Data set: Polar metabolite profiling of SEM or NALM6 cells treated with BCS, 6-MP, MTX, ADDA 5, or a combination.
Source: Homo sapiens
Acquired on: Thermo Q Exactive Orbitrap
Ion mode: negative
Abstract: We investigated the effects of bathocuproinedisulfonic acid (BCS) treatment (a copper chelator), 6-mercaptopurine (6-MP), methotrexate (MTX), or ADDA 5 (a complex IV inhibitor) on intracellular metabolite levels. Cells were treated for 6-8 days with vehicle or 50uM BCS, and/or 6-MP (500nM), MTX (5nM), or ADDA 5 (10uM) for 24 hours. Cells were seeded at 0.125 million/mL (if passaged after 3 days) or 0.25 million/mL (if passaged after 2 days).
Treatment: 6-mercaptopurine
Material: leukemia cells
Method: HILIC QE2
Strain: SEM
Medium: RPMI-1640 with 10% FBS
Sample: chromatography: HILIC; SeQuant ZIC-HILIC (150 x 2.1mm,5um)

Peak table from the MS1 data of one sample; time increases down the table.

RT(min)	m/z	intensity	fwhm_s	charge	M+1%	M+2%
2.32	126.906	1.8e5	10	-	-	-
2.32	196.008	1.6e5	9	-	-	-
2.32	159.104	1.3e5	16	-	-	-
2.34	279.045	1.8e5	16	-	-	-
2.34	295.898	6.3e5	8	-	-	-
2.34	130.097	2.6e5	10	-	-	-
2.34	312.055	1.6e5	9	-	-	-
2.34	184.018	1.5e5	9	-	-	-
2.34	348.001	1.5e5	12	-	-	-
2.36	323.035	2.8e5	7	-	-	-
2.36	398.230	2.5e5	8	1	24	-
2.36	359.172	1.6e5	9	-	-	-
2.37	231.975	3.2e5	8	-	-	-
2.37	199.983	2.0e5	18	-	-	-
2.39	171.104	1.0e6	15	-	-	-
2.39	255.114	2.6e5	10	-	-	-
2.39	504.072	2.1e5	11	1	28	-
2.41	646.988	6.6e5	5	1	34	14
2.41	547.078	5.3e5	4	1	29	-
2.41	446.972	4.2e5	3	-	-	-
2.41	232.073	2.4e5	6	-	-	-
2.41	285.995	2.2e5	13	-	-	-
2.41	359.066	1.7e5	6	-	-	-
2.41	570.041	1.6e5	6	-	-	-
2.42	204.079	8.6e5	7	-	-	-
2.42	503.982	7.8e5	3	-	-	-
2.42	414.077	6.6e5	6	-	-	-
2.42	246.089	4.9e5	7	-	-	-
2.42	164.060	4.6e5	7	-	-	-
2.42	137.073	3.4e5	16	-	-	-
2.42	561.971	3.0e5	8	-	-	-
2.42	241.085	2.2e5	7	-	-	-
2.42	305.078	1.5e5	7	-	-	-
2.42	548.062	1.3e5	3	-	-	-
2.44	458.067	1.6e6	5	1	19	-
2.44	428.056	8.4e5	5	1	23	-
2.44	527.034	7.7e5	6	1	19	11
2.44	386.082	5.1e5	6	1	17	-
2.44	430.073	4.8e5	6	1	29	-
2.44	263.067	3.4e5	7	1	19	-
2.44	413.954	2.4e5	7	1	13	-
2.44	627.052	2.2e5	7	1	39	-
2.44	348.067	1.9e5	6	-	-	-
2.44	550.078	1.7e5	9	1	23	-
2.44	392.055	1.3e5	7	-	-	-
2.44	176.036	1.6e6	6	-	-	-
2.44	206.005	1.6e6	6	-	-	-
2.44	214.146	1.4e6	6	-	-	-
2.44	129.057	1.2e6	7	-	-	-
2.44	153.024	1.0e6	9	-	-	-
2.44	561.149	9.7e5	6	1	20	-
2.44	177.032	9.2e5	18	-	-	-
2.44	400.062	9.0e5	5	1	20	-
2.44	255.060	7.9e5	5	1	17	-
2.44	143.981	7.8e5	9	-	-	-
2.44	207.013	6.2e5	9	-	-	-
2.44	110.992	5.0e5	10	-	-	-
2.44	206.058	4.3e5	7	-	-	-
2.44	183.104	4.2e5	7	-	-	-
2.44	267.062	3.6e5	4	-	-	-
2.44	287.050	3.3e5	6	-	-	-
2.44	88.004	3.1e5	10	-	-	-
2.44	222.000	2.8e5	4	-	-	-
2.44	443.038	2.6e5	6	-	-	-
2.44	318.986	2.5e5	7	-	-	-
2.44	505.122	2.0e5	3	-	-	-
2.44	254.698	1.9e5	4	-	-	-
2.44	279.099	1.8e5	6	-	-	-
2.44	256.073	1.8e5	6	-	-	-
2.44	261.088	1.8e5	6	-	-	-
2.44	480.975	1.7e5	4	-	-	-
2.44	336.997	1.7e5	4	-	-	-
2.44	256.156	1.7e5	7	-	-	-
2.44	479.091	1.5e5	6	-	-	-
2.44	344.036	1.5e5	6	-	-	-
2.44	399.049	1.4e5	6	-	-	-
2.44	268.066	1.4e5	4	-	-	-
2.44	350.985	1.3e5	4	-	-	-
2.44	258.171	1.3e5	13	-	-	-
2.44	352.048	1.3e5	4	-	-	-
2.44	285.034	1.2e5	4	-	-	-
2.46	396.034	7.0e5	4	1	27	-
2.46	260.050	5.6e5	6	1	21	-
2.46	526.165	3.6e5	5	1	31	-
2.46	435.062	2.3e5	4	-	-	-
2.46	534.046	2.1e5	5	-	-	-
2.46	306.109	1.3e5	3	-	-	-
2.47	126.997	2.2e6	7	-	-	-
2.47	117.047	2.1e6	12	-	-	-
2.47	105.047	2.0e6	9	-	-	-
2.47	167.047	2.0e6	4	-	-	-
2.47	122.026	1.9e6	9	-	-	-
2.47	279.992	1.8e6	6	1	14	-
2.47	109.042	1.8e6	12	-	-	-
2.47	134.050	1.7e6	12	-	-	-
2.47	253.047	1.6e6	4	-	-	-
2.47	123.058	1.5e6	9	-	-	-
2.47	95.025	1.4e6	9	-	-	-
2.47	106.018	1.2e6	12	-	-	-
2.47	137.037	1.2e6	16	-	-	-
2.47	112.042	1.1e6	13	-	-	-
2.47	150.045	1.1e6	10	-	-	-
2.47	497.093	9.4e5	18	1	24	-
2.47	201.974	9.4e5	7	-	-	-
2.47	94.030	9.1e5	15	-	-	-
2.47	139.052	9.1e5	13	-	-	-
2.47	93.046	8.0e5	12	-	-	-
2.47	128.994	7.8e5	6	-	-	-
2.47	703.999	6.9e5	9	-	-	-
2.47	197.013	6.8e5	6	-	-	-
2.47	108.046	6.4e5	10	-	-	-
2.47	119.026	6.2e5	9	-	-	-
2.47	168.014	6.2e5	25	-	-	-
2.47	123.021	5.9e5	4	-	-	-
2.47	157.088	5.6e5	10	-	-	-
2.47	491.106	5.5e5	6	-	-	-
2.47	111.058	5.2e5	13	-	-	-
2.47	140.037	5.1e5	13	-	-	-
2.47	173.119	4.9e5	7	-	-	-
2.47	120.005	4.8e5	7	-	-	-
2.47	172.053	4.5e5	13	-	-	-
2.47	267.099	3.6e5	4	-	-	-
2.47	110.026	3.5e5	10	-	-	-
2.47	428.002	3.4e5	3	-	-	-
2.47	362.046	2.8e5	15	-	-	-
2.47	421.017	2.8e5	3	-	-	-
2.47	351.003	2.8e5	4	-	-	-
2.47	141.093	2.7e5	6	-	-	-
2.47	225.035	2.6e5	3	-	-	-
2.47	323.089	2.4e5	8	-	-	-
2.47	373.992	2.3e5	4	-	-	-
2.47	339.084	2.1e5	9	-	-	-
2.47	86.025	2.0e5	19	-	-	-
2.47	474.062	1.9e5	7	-	-	-
2.47	185.083	1.9e5	6	-	-	-
2.47	207.078	1.9e5	13	-	-	-
2.47	238.049	1.8e5	2	-	-	-
2.47	166.065	1.8e5	12	-	-	-
2.47	249.089	1.8e5	7	-	-	-
2.47	422.974	1.7e5	4	-	-	-
2.47	415.081	1.7e5	9	-	-	-
2.47	264.099	1.5e5	4	-	-	-
2.47	244.029	1.4e5	4	-	-	-
2.48	584.111	3.5e5	9	1	34	-
2.49	661.058	1.5e6	15	1	34	9
2.49	278.013	5.6e5	15	1	26	-
2.49	259.034	5.4e5	16	-	-	-
2.49	745.561	2.2e5	23	-	-	-
2.49	84.045	2.0e5	6	-	-	-
2.49	385.034	1.4e5	19	-	-	-
2.49	471.992	1.3e5	6	-	-	-
2.51	245.972	4.3e5	25	-	-	-
2.51	229.024	3.8e5	21	1	18	-
2.51	185.988	2.8e5	50	-	-	-
2.51	854.597	2.0e5	16	-	-	-
2.51	243.160	1.8e5	3	-	-	-
2.54	213.965	6.5e5	12	-	-	-
2.54	336.977	4.4e5	16	-	-	-
2.54	324.019	2.0e5	13	-	-	-
2.56	119.063	4.0e5	12	-	-	-
2.56	182.010	2.7e5	73	-	-	-
2.56	205.063	2.7e5	28	-	-	-
2.56	137.026	2.0e5	6	-	-	-
2.56	872.603	1.8e5	21	-	-	-
2.56	93.035	1.8e5	37	-	-	-
2.56	662.982	1.7e5	11	1	25	-
2.56	103.031	1.5e5	7	-	-	-
2.59	591.159	1.2e6	14	1	27	-
2.59	383.976	9.7e5	12	1	18	-
2.59	203.003	4.3e5	10	-	-	-
2.59	849.611	3.0e5	49	-	-	-
2.59	151.041	2.6e5	10	-	-	-
2.59	135.073	2.4e5	9	-	-	-
2.59	275.067	1.9e5	14	-	-	-
2.59	745.561	1.5e5	37	-	-	-
2.61	290.991	7.8e5	14	-	-	-
2.61	172.992	6.6e5	10	-	-	-
2.61	183.996	6.3e5	13	-	-	-
2.61	337.991	5.6e5	14	1	17	14
2.61	620.043	5.0e5	12	1	45	-
2.61	844.574	1.7e5	32	-	-	-
2.61	723.519	1.4e5	16	-	-	-
2.61	189.068	1.3e5	19	-	-	-
2.61	520.067	1.3e5	35	-	-	-
2.61	207.078	1.3e5	16	-	-	-
2.63	235.073	2.4e5	16	-	-	-
2.64	121.001	2.0e6	19	-	-	-
2.64	135.017	1.2e6	16	-	-	-
2.64	135.032	3.1e5	7	-	-	-
2.64	805.989	2.7e5	9	-	-	-
2.64	306.019	2.0e5	13	-	-	-
2.64	193.026	1.7e5	6	-	-	-
2.64	366.067	1.5e5	25	-	-	-
2.64	200.998	1.4e5	7	-	-	-
2.64	84.045	1.3e5	7	-	-	-
2.66	461.041	8.4e5	37	1	21	-
2.66	217.062	3.2e5	16	-	-	-
2.66	167.084	2.4e5	12	-	-	-
2.66	476.078	1.6e5	31	-	-	-
2.66	139.024	1.3e5	44	-	-	-
